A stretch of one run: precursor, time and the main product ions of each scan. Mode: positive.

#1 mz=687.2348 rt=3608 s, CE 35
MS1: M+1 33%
654.4766 (rel. int. 14)
655.3657 (rel. int. 100)

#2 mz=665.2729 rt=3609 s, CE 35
301.2350 (rel. int. 3)
327.2494 (rel. int. 7)
359.1989 (rel. int. 5)
467.2446 (rel. int. 5)
499.3121 (rel. int. 9)
509.2595 (rel. int. 4)
511.2387 (rel. int. 14)
525.2958 (rel. int. 5)
527.2260 (rel. int. 4)
540.1252 (rel. int. 7)
541.1408 (rel. int. 35)
589.3577 (rel. int. 8)
614.8788 (rel. int. 5)
615.5020 (rel. int. 9)
632.4417 (rel. int. 17)
633.3348 (rel. int. 100)
646.4212 (rel. int. 8)
647.3332 (rel. int. 31)

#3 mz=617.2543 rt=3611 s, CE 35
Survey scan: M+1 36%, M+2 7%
313.1153 (rel. int. 8)
339.1024 (rel. int. 5)
433.3976 (rel. int. 6)
450.1765 (rel. int. 9)
451.2861 (rel. int. 100)
452.2993 (rel. int. 35)
453.3304 (rel. int. 9)
462.5430 (rel. int. 9)
463.2726 (rel. int. 52)
478.5466 (rel. int. 5)
479.3033 (rel. int. 37)
480.1459 (rel. int. 44)
481.3370 (rel. int. 8)
493.2427 (rel. int. 38)
571.4435 (rel. int. 7)
589.4617 (rel. int. 7)
598.6171 (rel. int. 12)
599.3854 (rel. int. 59)

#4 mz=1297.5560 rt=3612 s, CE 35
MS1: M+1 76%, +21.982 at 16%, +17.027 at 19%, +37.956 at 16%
1111.8374 (rel. int. 100)
1253.8838 (rel. int. 48)

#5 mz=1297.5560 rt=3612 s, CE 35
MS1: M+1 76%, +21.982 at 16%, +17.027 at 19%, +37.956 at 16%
649.1989 (rel. int. 100)
799.3416 (rel. int. 45)
925.3242 (rel. int. 71)
1117.4612 (rel. int. 27)
1133.6794 (rel. int. 27)
1251.8840 (rel. int. 42)
1254.3292 (rel. int. 73)
1265.5587 (rel. int. 57)
1266.6731 (rel. int. 95)
1280.3689 (rel. int. 22)

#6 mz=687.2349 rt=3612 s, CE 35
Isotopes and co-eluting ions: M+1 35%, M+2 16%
611.4443 (rel. int. 2)
655.2250 (rel. int. 100)

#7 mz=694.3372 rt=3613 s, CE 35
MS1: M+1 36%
238.1802 (rel. int. 2)
347.3782 (rel. int. 3)
365.6990 (rel. int. 2)
375.3824 (rel. int. 3)
523.6884 (rel. int. 3)
576.4188 (rel. int. 2)
598.5265 (rel. int. 3)
617.4998 (rel. int. 2)
625.3402 (rel. int. 3)
647.7986 (rel. int. 4)
649.2979 (rel. int. 58)
674.2667 (rel. int. 100)
675.4040 (rel. int. 7)
676.4394 (rel. int. 12)
677.9345 (rel. int. 8)

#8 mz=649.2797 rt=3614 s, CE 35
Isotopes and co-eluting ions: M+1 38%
301.2515 (rel. int. 2)
451.2405 (rel. int. 3)
493.2753 (rel. int. 5)
525.3677 (rel. int. 7)
599.3333 (rel. int. 3)
616.5137 (rel. int. 20)
617.3228 (rel. int. 100)

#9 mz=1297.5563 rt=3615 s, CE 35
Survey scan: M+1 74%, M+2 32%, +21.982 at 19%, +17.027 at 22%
599.4149 (rel. int. 34)
851.6083 (rel. int. 100)
1157.5183 (rel. int. 65)

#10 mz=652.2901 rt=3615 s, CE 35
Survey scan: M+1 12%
271.1222 (rel. int. 2)
495.2753 (rel. int. 3)
526.2254 (rel. int. 2)
527.2685 (rel. int. 5)
601.2267 (rel. int. 3)
617.3168 (rel. int. 2)
619.2100 (rel. int. 100)
620.3871 (rel. int. 18)

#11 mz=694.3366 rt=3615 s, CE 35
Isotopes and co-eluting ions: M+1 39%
359.2141 (rel. int. 3)
524.6110 (rel. int. 4)
570.5151 (rel. int. 3)
617.2075 (rel. int. 3)
618.1605 (rel. int. 3)
619.3427 (rel. int. 4)
631.9225 (rel. int. 4)
633.0524 (rel. int. 6)
634.1735 (rel. int. 2)
649.2783 (rel. int. 52)
650.4295 (rel. int. 5)
657.4825 (rel. int. 4)
662.4594 (rel. int. 6)
674.3817 (rel. int. 100)
675.8303 (rel. int. 4)
676.4494 (rel. int. 10)
678.5688 (rel. int. 4)
681.6125 (rel. int. 2)

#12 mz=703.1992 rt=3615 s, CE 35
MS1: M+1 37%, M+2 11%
517.2787 (rel. int. 3)
537.2599 (rel. int. 6)
546.1619 (rel. int. 5)
547.1968 (rel. int. 12)
548.1512 (rel. int. 6)
549.2160 (rel. int. 5)
577.3504 (rel. int. 8)
578.3546 (rel. int. 21)
579.2027 (rel. int. 58)
580.2431 (rel. int. 12)
644.4268 (rel. int. 4)
670.3482 (rel. int. 42)
671.2067 (rel. int. 100)
684.4005 (rel. int. 2)

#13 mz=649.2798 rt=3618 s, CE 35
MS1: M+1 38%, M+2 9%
451.3796 (rel. int. 2)
493.2977 (rel. int. 5)
495.2881 (rel. int. 2)
525.2827 (rel. int. 7)
599.2814 (rel. int. 4)
616.5921 (rel. int. 26)
617.3445 (rel. int. 100)

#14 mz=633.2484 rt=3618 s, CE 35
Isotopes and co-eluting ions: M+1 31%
301.1830 (rel. int. 6)
435.3373 (rel. int. 2)
588.2871 (rel. int. 23)
589.3301 (rel. int. 100)
601.3381 (rel. int. 2)
614.4642 (rel. int. 14)
615.3183 (rel. int. 44)

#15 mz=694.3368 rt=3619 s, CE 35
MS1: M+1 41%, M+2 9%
399.4620 (rel. int. 17)
438.3333 (rel. int. 19)
443.1405 (rel. int. 18)
507.1506 (rel. int. 19)
511.2657 (rel. int. 13)
531.4105 (rel. int. 24)
577.3047 (rel. int. 22)
589.0984 (rel. int. 21)
605.5387 (rel. int. 11)
634.7969 (rel. int. 28)
646.0455 (rel. int. 14)
649.2316 (rel. int. 76)
650.8627 (rel. int. 10)
657.6564 (rel. int. 11)
673.1431 (rel. int. 24)
674.2998 (rel. int. 100)
676.4025 (rel. int. 37)
678.3335 (rel. int. 15)

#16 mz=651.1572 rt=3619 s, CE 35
271.1608 (rel. int. 3)
494.2521 (rel. int. 2)
526.3051 (rel. int. 5)
600.3777 (rel. int. 2)
618.1913 (rel. int. 100)
619.4016 (rel. int. 16)

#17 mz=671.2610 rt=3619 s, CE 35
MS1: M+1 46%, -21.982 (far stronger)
639.3161 (rel. int. 100)

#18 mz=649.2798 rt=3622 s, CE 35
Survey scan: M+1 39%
493.2761 (rel. int. 4)
525.2990 (rel. int. 7)
599.4305 (rel. int. 3)
617.1932 (rel. int. 100)

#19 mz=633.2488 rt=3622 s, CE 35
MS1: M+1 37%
301.1861 (rel. int. 5)
588.4802 (rel. int. 18)
589.3367 (rel. int. 100)
614.2275 (rel. int. 6)
615.2930 (rel. int. 44)

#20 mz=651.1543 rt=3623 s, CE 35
271.1620 (rel. int. 8)
452.3248 (rel. int. 2)
494.3027 (rel. int. 3)
519.1550 (rel. int. 5)
526.2617 (rel. int. 5)
600.2902 (rel. int. 3)
618.2373 (rel. int. 100)
619.3564 (rel. int. 16)

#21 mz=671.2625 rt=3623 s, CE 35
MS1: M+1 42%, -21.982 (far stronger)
517.1492 (rel. int. 2)
638.6443 (rel. int. 12)
639.3796 (rel. int. 100)

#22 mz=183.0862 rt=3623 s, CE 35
69.0166 (rel. int. 4)
99.0354 (rel. int. 4)
111.0135 (rel. int. 3)
128.9429 (rel. int. 12)
141.9503 (rel. int. 7)
146.9768 (rel. int. 61)
164.9566 (rel. int. 100)

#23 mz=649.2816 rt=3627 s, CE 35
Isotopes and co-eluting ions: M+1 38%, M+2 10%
451.2656 (rel. int. 2)
493.2754 (rel. int. 3)
525.2332 (rel. int. 8)
526.3146 (rel. int. 2)
599.2855 (rel. int. 3)
617.2420 (rel. int. 100)
618.3297 (rel. int. 30)

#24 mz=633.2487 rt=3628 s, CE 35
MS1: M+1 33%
301.2922 (rel. int. 5)
588.4811 (rel. int. 20)
589.3310 (rel. int. 100)
614.5182 (rel. int. 10)
615.3049 (rel. int. 42)

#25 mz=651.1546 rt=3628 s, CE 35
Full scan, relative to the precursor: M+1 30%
271.1646 (rel. int. 23)
494.2388 (rel. int. 3)
519.2547 (rel. int. 14)
526.2797 (rel. int. 5)
600.2406 (rel. int. 3)
606.2637 (rel. int. 3)
618.2532 (rel. int. 100)
619.3685 (rel. int. 13)
632.3005 (rel. int. 2)

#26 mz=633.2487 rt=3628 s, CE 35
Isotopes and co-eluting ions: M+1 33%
301.1459 (rel. int. 4)
589.2636 (rel. int. 100)
590.3426 (rel. int. 24)
615.3091 (rel. int. 45)
616.3619 (rel. int. 12)

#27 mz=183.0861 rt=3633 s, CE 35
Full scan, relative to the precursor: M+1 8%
69.0049 (rel. int. 4)
99.0299 (rel. int. 2)
111.0344 (rel. int. 3)
129.0088 (rel. int. 11)
141.8347 (rel. int. 7)
146.9532 (rel. int. 63)
165.0022 (rel. int. 100)

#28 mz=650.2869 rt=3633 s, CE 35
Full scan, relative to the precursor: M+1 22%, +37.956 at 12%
301.1540 (rel. int. 2)
451.2791 (rel. int. 2)
493.2340 (rel. int. 4)
525.2596 (rel. int. 8)
526.3176 (rel. int. 2)
599.3431 (rel. int. 3)
605.2453 (rel. int. 3)
617.2935 (rel. int. 100)
618.3759 (rel. int. 32)
631.3185 (rel. int. 3)

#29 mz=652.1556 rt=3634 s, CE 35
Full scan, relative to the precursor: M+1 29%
271.0815 (rel. int. 100)
272.1779 (rel. int. 12)
403.2520 (rel. int. 3)
433.0413 (rel. int. 5)
475.2451 (rel. int. 4)
519.1530 (rel. int. 62)
520.1784 (rel. int. 14)
565.0970 (rel. int. 6)
607.2337 (rel. int. 3)
618.5389 (rel. int. 2)
619.2824 (rel. int. 24)
620.3506 (rel. int. 3)
633.2514 (rel. int. 3)

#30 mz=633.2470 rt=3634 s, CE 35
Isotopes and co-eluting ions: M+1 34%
301.2510 (rel. int. 3)
589.2915 (rel. int. 100)
590.2984 (rel. int. 32)
602.4250 (rel. int. 2)
615.2886 (rel. int. 40)
616.2853 (rel. int. 17)

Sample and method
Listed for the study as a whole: Petroselinum crispum, blank sample
MS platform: LTQ-FT (Thermo Fisher Scientific)
Sample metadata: treatment: cultivation shelf grown, 15N labeled; cultivar: Paramount; tissue: shoot
Dataset: LC-MS analysis of parsley
Accession: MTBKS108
